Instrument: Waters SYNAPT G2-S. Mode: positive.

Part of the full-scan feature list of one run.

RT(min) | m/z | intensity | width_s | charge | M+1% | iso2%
5.20 | 105.954 | 9.8e1 | 9 | - | - | -
5.21 | 126.971 | 4.7e2 | 17 | - | - | -
5.21 | 205.102 | 2.5e2 | 6 | - | - | -
5.21 | 156.961 | 1.3e2 | 10 | - | - | -
5.21 | 411.018 | 9.7e1 | 7 | - | - | -
5.22 | 112.957 | 2.6e2 | 5 | - | - | -
5.22 | 207.986 | 1.3e2 | 9 | - | - | -
5.22 | 110.009 | 9.4e1 | 7 | - | - | -
5.23 | 141.983 | 4.1e2 | 7 | - | - | -
5.23 | 136.111 | 9.6e1 | 5 | - | - | -
5.23 | 143.980 | 6.5e1 | 5 | - | - | -
5.26 | 98.972 | 2.3e2 | 7 | - | - | -
5.26 | 159.117 | 8.7e1 | 4 | - | - | -
5.27 | 262.134 | 2.3e2 | 7 | - | - | -
5.27 | 139.963 | 1.6e2 | 9 | - | - | -
5.27 | 195.123 | 1.5e2 | 9 | - | - | -
5.27 | 197.130 | 1.5e2 | 6 | - | - | -
5.27 | 191.142 | 1.4e2 | 17 | - | - | -
5.27 | 140.069 | 1.4e2 | 8 | - | - | -
5.28 | 173.077 | 4.1e2 | 14 | - | - | -
5.28 | 114.092 | 1.4e2 | 6 | - | - | -
5.28 | 97.960 | 1.2e2 | 6 | - | - | -
5.29 | 97.028 | 7.6e1 | 10 | - | - | -
5.30 | 133.085 | 1.6e2 | 12 | - | - | -
5.30 | 279.862 | 1.6e2 | 22 | - | - | -
5.30 | 109.969 | 1.4e2 | 15 | - | - | -
5.30 | 236.937 | 1.3e2 | 4 | - | - | -
5.31 | 275.887 | 2.2e2 | 13 | - | - | -
5.31 | 428.034 | 1.8e2 | 9 | - | - | -
5.31 | 215.089 | 1.4e2 | 9 | - | - | -
5.31 | 190.929 | 1.4e2 | 4 | - | - | -
5.31 | 92.966 | 1.3e2 | 12 | - | - | -
5.31 | 187.091 | 1.2e2 | 6 | - | - | -
5.32 | 111.093 | 1.1e2 | 6 | - | - | -
5.33 | 277.103 | 2.9e2 | 7 | - | - | -
5.33 | 250.953 | 1.7e2 | 5 | - | - | -
5.33 | 348.066 | 1.4e2 | 5 | - | - | -
5.33 | 132.003 | 1.1e2 | 16 | - | - | -
5.33 | 140.995 | 1.1e2 | 6 | - | - | -
5.33 | 181.984 | 1.1e2 | 4 | - | - | -
5.34 | 116.976 | 2.6e2 | 12 | - | - | -
5.34 | 149.022 | 2.2e2 | 9 | - | - | -
5.34 | 55.934 | 1.7e2 | 6 | - | - | -
5.34 | 317.047 | 1.2e2 | 8 | - | - | -
5.34 | 197.913 | 9.8e1 | 6 | - | - | -
5.34 | 177.956 | 8.9e1 | 4 | - | - | -
5.36 | 179.917 | 1.0e2 | 3 | - | - | -
5.36 | 158.003 | 7.3e1 | 8 | - | - | -
5.37 | 136.931 | 3.8e2 | 11 | - | - | -
5.37 | 239.147 | 2.7e2 | 11 | - | - | -
5.37 | 217.859 | 2.4e2 | 5 | - | - | -
5.37 | 194.936 | 1.2e2 | 6 | - | - | -
5.37 | 262.860 | 7.9e1 | 4 | - | - | -
5.37 | 163.038 | 7.6e1 | 11 | - | - | -
5.37 | 114.970 | 3.6e2 | 11 | - | - | -
5.37 | 115.964 | 1.5e2 | 11 | - | - | -
5.37 | 167.916 | 1.3e2 | 9 | - | - | -
5.39 | 98.968 | 9.4e1 | 5 | - | - | -
5.39 | 122.963 | 6.7e1 | 8 | - | - | -
5.40 | 194.115 | 4.3e2 | 4 | - | - | -
5.40 | 218.929 | 3.1e2 | 8 | - | - | -
5.40 | 145.035 | 1.4e2 | 15 | - | - | -
5.40 | 201.865 | 8.5e1 | 7 | - | - | -
5.41 | 246.862 | 2.2e2 | 9 | - | - | -
5.41 | 161.096 | 2.0e2 | 7 | - | - | -
5.41 | 192.938 | 1.7e2 | 26 | - | - | -
5.41 | 319.952 | 1.3e2 | 6 | - | - | -
5.41 | 242.890 | 1.2e2 | 3 | - | - | -
5.42 | 201.887 | 3.6e2 | 7 | - | - | -
5.42 | 301.074 | 3.2e2 | 6 | - | - | -
5.42 | 100.958 | 2.9e2 | 6 | - | - | -
5.42 | 144.078 | 1.8e2 | 6 | - | - | -
5.42 | 173.048 | 1.4e2 | 12 | - | - | -
5.42 | 199.179 | 1.1e2 | 9 | - | - | -
5.43 | 94.965 | 4.6e2 | 6 | - | - | -
5.43 | 193.931 | 2.9e2 | 4 | - | - | -
5.43 | 290.860 | 2.1e2 | 5 | - | - | -
5.43 | 158.961 | 1.5e2 | 9 | - | - | -
5.43 | 258.886 | 2.8e2 | 7 | - | - | -
5.43 | 161.011 | 2.6e2 | 3 | - | - | -
5.43 | 170.977 | 2.1e2 | 15 | - | - | -
5.47 | 104.008 | 4.4e2 | 8 | - | - | -
5.47 | 268.908 | 3.9e2 | 15 | - | - | -
5.47 | 125.986 | 3.0e2 | 6 | - | - | -
5.47 | 138.971 | 1.8e2 | 10 | - | - | -
5.47 | 250.898 | 1.6e2 | 7 | - | - | -
5.47 | 133.085 | 1.0e2 | 7 | - | - | -
5.47 | 101.950 | 9.1e1 | 8 | - | - | -
5.48 | 114.091 | 1.9e2 | 9 | - | - | -
5.48 | 138.990 | 1.7e2 | 8 | - | - | -
5.49 | 199.094 | 1.6e2 | 4 | - | - | -
5.49 | 130.008 | 1.1e2 | 11 | - | - | -
5.50 | 144.081 | 4.0e2 | 6 | - | - | -
5.50 | 102.013 | 3.9e2 | 7 | - | - | -
5.50 | 624.132 | 2.9e2 | 6 | - | - | -
5.50 | 141.935 | 2.3e2 | 4 | - | - | -
5.50 | 100.932 | 1.6e2 | 8 | - | - | -
5.50 | 152.055 | 9.9e1 | 4 | - | - | -
5.51 | 103.956 | 2.2e2 | 6 | - | - | -
5.51 | 214.913 | 2.0e2 | 7 | - | - | -
5.51 | 347.817 | 2.0e2 | 4 | - | - | -
5.52 | 279.864 | 2.6e2 | 4 | - | - | -
5.52 | 173.930 | 1.2e2 | 5 | - | - | -
5.52 | 189.936 | 1.2e2 | 9 | - | - | -
5.53 | 181.933 | 4.5e2 | 10 | - | - | -
5.53 | 138.963 | 1.8e2 | 7 | - | - | -
5.53 | 143.959 | 1.6e2 | 4 | - | - | -
5.54 | 307.858 | 2.2e2 | 5 | - | - | -
5.54 | 139.963 | 1.5e2 | 7 | - | - | -
5.54 | 242.891 | 1.2e2 | 7 | - | - | -
5.54 | 140.068 | 1.1e2 | 12 | - | - | -
5.55 | 101.940 | 1.6e2 | 4 | - | - | -
5.55 | 92.967 | 1.3e2 | 3 | - | - | -
5.55 | 114.964 | 1.3e2 | 13 | - | - | -
5.55 | 413.259 | 9.8e1 | 5 | - | - | -
5.56 | 98.971 | 2.4e2 | 5 | - | - | -
5.56 | 616.649 | 1.6e2 | 3 | - | - | -
5.56 | 225.111 | 1.2e2 | 4 | - | - | -
5.56 | 195.121 | 1.1e2 | 6 | - | - | -
5.56 | 141.985 | 2.6e2 | 5 | - | - | -
5.56 | 155.154 | 1.9e2 | 3 | - | - | -
5.56 | 429.235 | 1.3e2 | 6 | - | - | -
5.57 | 193.931 | 2.6e2 | 3 | - | - | -
5.57 | 217.857 | 2.0e2 | 10 | - | - | -
5.57 | 428.033 | 1.5e2 | 24 | - | - | -
5.57 | 150.915 | 1.2e2 | 5 | - | - | -
5.57 | 154.982 | 1.1e2 | 5 | - | - | -
5.58 | 269.909 | 1.6e2 | 8 | - | - | -
5.58 | 179.917 | 1.4e2 | 17 | - | - | -
5.58 | 348.066 | 1.2e2 | 4 | - | - | -
5.59 | 115.963 | 1.9e2 | 6 | - | - | -
5.59 | 101.965 | 1.7e2 | 12 | - | - | -
5.59 | 175.921 | 1.2e2 | 7 | - | - | -
5.59 | 199.178 | 1.1e2 | 5 | - | - | -
5.60 | 112.956 | 4.4e2 | 5 | - | - | -
5.60 | 156.042 | 3.6e2 | 4 | - | - | -
5.60 | 241.881 | 3.6e2 | 5 | - | - | -
5.60 | 208.943 | 2.0e2 | 13 | - | - | -
5.61 | 131.929 | 3.1e2 | 3 | - | - | -
5.61 | 140.997 | 1.7e2 | 6 | - | - | -
5.62 | 201.863 | 1.3e2 | 7 | - | - | -
5.62 | 187.126 | 1.0e2 | 12 | - | - | -
5.63 | 283.174 | 3.9e2 | 12 | - | - | -
5.63 | 117.935 | 2.2e2 | 7 | - | - | -
5.63 | 303.882 | 1.1e2 | 6 | - | - | -
5.64 | 201.109 | 1.8e2 | 11 | - | - | -
5.64 | 790.337 | 1.3e2 | 8 | - | - | -
5.64 | 112.966 | 1.1e2 | 5 | - | - | -
5.64 | 153.910 | 1.0e2 | 4 | - | - | -
5.67 | 131.950 | 3.9e2 | 5 | - | - | -
5.67 | 109.969 | 1.8e2 | 6 | - | - | -
5.67 | 88.981 | 7.0e1 | 7 | - | - | -
5.68 | 268.912 | 2.4e2 | 5 | - | - | -
5.68 | 279.867 | 1.4e2 | 8 | - | - | -
5.68 | 161.096 | 1.2e2 | 5 | - | - | -
5.68 | 140.966 | 9.5e1 | 5 | - | - | -
5.69 | 305.157 | 3.0e2 | 7 | - | - | -
5.69 | 115.966 | 1.9e2 | 8 | - | - | -
5.69 | 112.051 | 1.6e2 | 9 | - | - | -
5.70 | 92.967 | 2.0e2 | 8 | - | - | -
5.71 | 170.977 | 2.6e2 | 7 | - | - | -
5.71 | 158.961 | 2.1e2 | 8 | - | - | -
5.71 | 229.105 | 1.8e2 | 4 | - | - | -
5.71 | 213.107 | 1.4e2 | 8 | - | - | -
5.71 | 272.874 | 7.7e1 | 5 | - | - | -
5.72 | 152.055 | 2.2e2 | 3 | - | - | -
5.72 | 173.079 | 2.2e2 | 9 | - | - | -
5.72 | 309.937 | 1.7e2 | 4 | - | - | -
5.72 | 115.007 | 1.3e2 | 5 | - | - | -
5.73 | 137.964 | 4.0e2 | 5 | - | - | -
5.73 | 141.983 | 3.8e2 | 7 | - | - | -
5.73 | 97.961 | 3.2e2 | 2 | - | - | -
5.73 | 305.154 | 3.2e2 | 12 | - | - | -
5.73 | 413.265 | 1.8e2 | 14 | - | - | -
5.73 | 225.110 | 1.7e2 | 8 | - | - | -
5.73 | 150.914 | 1.2e2 | 8 | - | - | -
5.73 | 98.971 | 8.3e1 | 6 | - | - | -
5.74 | 392.813 | 1.6e2 | 4 | - | - | -
5.74 | 182.190 | 1.1e2 | 5 | - | - | -
5.74 | 174.128 | 6.7e1 | 4 | - | - | -
5.75 | 218.928 | 1.9e2 | 6 | - | - | -
5.75 | 247.891 | 1.7e2 | 5 | - | - | -
5.75 | 156.963 | 1.5e2 | 3 | - | - | -
5.76 | 219.053 | 4.0e2 | 16 | - | - | -
5.76 | 182.961 | 3.4e2 | 5 | - | - | -
5.76 | 279.863 | 2.6e2 | 5 | - | - | -
5.76 | 191.142 | 9.1e1 | 11 | - | - | -
5.76 | 112.052 | 8.2e1 | 6 | - | - | -
5.77 | 197.128 | 1.6e2 | 10 | - | - | -
5.77 | 140.961 | 1.5e2 | 6 | - | - | -
5.77 | 142.961 | 1.4e2 | 6 | - | - | -
5.77 | 429.235 | 1.1e2 | 5 | - | - | -
5.78 | 191.944 | 2.0e2 | 8 | - | - | -
5.78 | 179.064 | 1.7e2 | 6 | - | - | -
5.79 | 142.966 | 3.9e2 | 3 | - | - | -
5.79 | 301.071 | 3.1e2 | 3 | - | - | -
5.79 | 258.887 | 1.8e2 | 3 | - | - | -
5.79 | 152.056 | 1.4e2 | 20 | - | - | -
5.79 | 411.013 | 1.4e2 | 4 | - | - | -
5.79 | 89.060 | 1.1e2 | 4 | - | - | -
